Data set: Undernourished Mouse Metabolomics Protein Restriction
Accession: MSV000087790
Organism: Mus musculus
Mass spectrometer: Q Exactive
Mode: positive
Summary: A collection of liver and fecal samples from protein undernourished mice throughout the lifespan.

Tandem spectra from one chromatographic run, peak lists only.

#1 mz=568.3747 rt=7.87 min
Strong (above 40% of base peak):
165.093
Medium (10-40%):
126.024 / 137.098 / 416.288
Weak (below 10%):
55.055 / 67.055 / 69.071 / 81.071 / 95.087 / 107.087 / 109.103 / 119.087 / 166.097 / 189.130 / 291.273 / 334.208 / 568.367

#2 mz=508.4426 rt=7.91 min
Strong (above 40% of base peak):
149.098
Medium (10-40%):
165.093 / 167.073 / 427.364
Weak (below 10%):
58.079 / 69.071 / 70.051 / 81.071 / 121.884 / 151.078 / 403.078 / 428.765 / 445.336

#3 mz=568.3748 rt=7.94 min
Strong (above 40% of base peak):
165.093
Medium (10-40%):
126.024 / 137.098
Weak (below 10%):
55.055 / 67.055 / 69.071 / 81.071 / 83.087 / 95.087 / 97.102 / 109.102 / 119.087 / 149.098 / 164.085 / 291.272 / 334.210 / 416.287

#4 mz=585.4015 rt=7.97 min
Strong (above 40% of base peak):
165.093
Medium (10-40%):
137.098 / 416.288
Weak (below 10%):
57.071 / 81.071 / 82.872 / 95.087 / 109.103 / 111.915 / 126.024 / 273.344 / 406.309

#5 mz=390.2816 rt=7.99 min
Strong (above 40% of base peak):
165.093 / 390.281
Medium (10-40%):
136.090 / 137.098 / 164.085 / 372.270
Weak (below 10%):
81.071 / 93.071 / 109.103 / 121.067 / 137.062 / 149.098 / 166.097 / 177.093 / 187.114 / 205.125 / 344.273

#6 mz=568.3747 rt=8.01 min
Strong (above 40% of base peak):
165.093
Medium (10-40%):
126.024 / 137.098 / 416.286
Weak (below 10%):
55.055 / 67.055 / 69.071 / 81.071 / 83.087 / 93.072 / 95.087 / 109.103 / 122.074 / 149.098 / 166.097 / 291.273 / 334.211 / 568.367

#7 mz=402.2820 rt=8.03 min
Strong (above 40% of base peak):
151.077 / 402.282
Medium (10-40%):
150.070 / 191.109
Weak (below 10%):
67.055 / 79.056 / 95.087 / 107.051 / 122.074 / 123.082 / 135.082 / 138.070 / 145.102 / 152.086 / 189.094 / 306.287 / 356.277 / 384.269

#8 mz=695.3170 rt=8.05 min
Strong (above 40% of base peak):
695.317
Medium (10-40%):
431.229 / 445.245 / 503.251 / 563.271 / 605.285
Weak (below 10%):
61.970 / 101.945 / 256.975 / 371.385 / 459.262 / 550.971

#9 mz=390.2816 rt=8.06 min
Strong (above 40% of base peak):
165.093 / 390.281
Medium (10-40%):
121.067 / 136.090 / 137.098 / 164.086 / 205.126
Weak (below 10%):
67.056 / 84.944 / 109.103 / 225.020 / 344.274 / 372.269 / 378.821

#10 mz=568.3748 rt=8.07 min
Strong (above 40% of base peak):
165.093
Medium (10-40%):
126.024 / 137.098
Weak (below 10%):
55.055 / 69.071 / 81.071 / 95.086 / 109.103 / 111.077 / 119.087 / 149.098 / 416.288 / 420.233 / 421.237 / 435.254 / 436.265 / 480.254 / 509.294

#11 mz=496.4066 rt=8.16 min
Strong (above 40% of base peak):
165.093
Medium (10-40%):
98.986 / 155.013
Weak (below 10%):
67.055 / 69.071 / 81.071 / 95.087 / 109.102 / 137.098 / 156.016 / 167.219 / 173.023 / 186.941 / 377.042 / 403.325 / 446.905

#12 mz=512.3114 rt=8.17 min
Strong (above 40% of base peak):
126.024 / 151.077
Medium (10-40%):
95.087 / 123.082 / 175.114 / 191.109
Weak (below 10%):
98.986 / 108.013 / 155.012 / 165.093 / 181.102 / 189.130 / 225.077 / 340.299 / 374.241 / 387.296 / 456.168 / 512.316

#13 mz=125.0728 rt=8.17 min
Strong (above 40% of base peak):
125.073
Medium (10-40%):
97.077
Weak (below 10%):
54.985 / 56.050 / 72.939

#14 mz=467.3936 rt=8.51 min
Strong (above 40% of base peak):
151.076
Medium (10-40%):
84.081 / 152.079 / 294.317 / 295.319 / 313.331 / 449.322
Weak (below 10%):
69.992 / 98.985 / 123.081 / 155.011 / 301.303 / 312.327 / 329.765 / 333.305 / 391.270

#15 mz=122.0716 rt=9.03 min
Strong (above 40% of base peak):
122.071
Medium (10-40%):
56.050 / 81.045 / 104.071 / 105.070
Weak (below 10%):
54.034 / 57.034 / 82.052 / 107.073

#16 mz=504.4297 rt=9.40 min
Strong (above 40% of base peak):
59.061 / 165.091 / 428.366
Medium (10-40%):
164.083
Weak (below 10%):
80.952 / 121.065 / 136.088 / 137.096 / 147.860 / 165.104 / 205.123 / 300.031 / 380.266 / 446.375

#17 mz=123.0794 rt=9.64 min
Strong (above 40% of base peak):
82.053
Weak (below 10%):
81.045 / 83.060 / 96.068 / 123.080

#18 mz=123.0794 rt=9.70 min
Strong (above 40% of base peak):
82.053
Weak (below 10%):
81.045 / 83.060 / 96.068 / 123.080

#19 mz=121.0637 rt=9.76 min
Strong (above 40% of base peak):
81.045 / 121.064
Weak (below 10%):
52.019 / 54.034 / 79.029 / 80.037 / 80.049 / 91.993 / 94.053 / 97.932 / 104.037 / 106.040

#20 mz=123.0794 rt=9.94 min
Strong (above 40% of base peak):
82.053
Weak (below 10%):
81.045 / 83.060 / 96.069 / 123.080

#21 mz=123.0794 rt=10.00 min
Strong (above 40% of base peak):
82.053
Medium (10-40%):
123.080
Weak (below 10%):
54.034 / 81.045 / 83.060 / 95.061 / 96.068
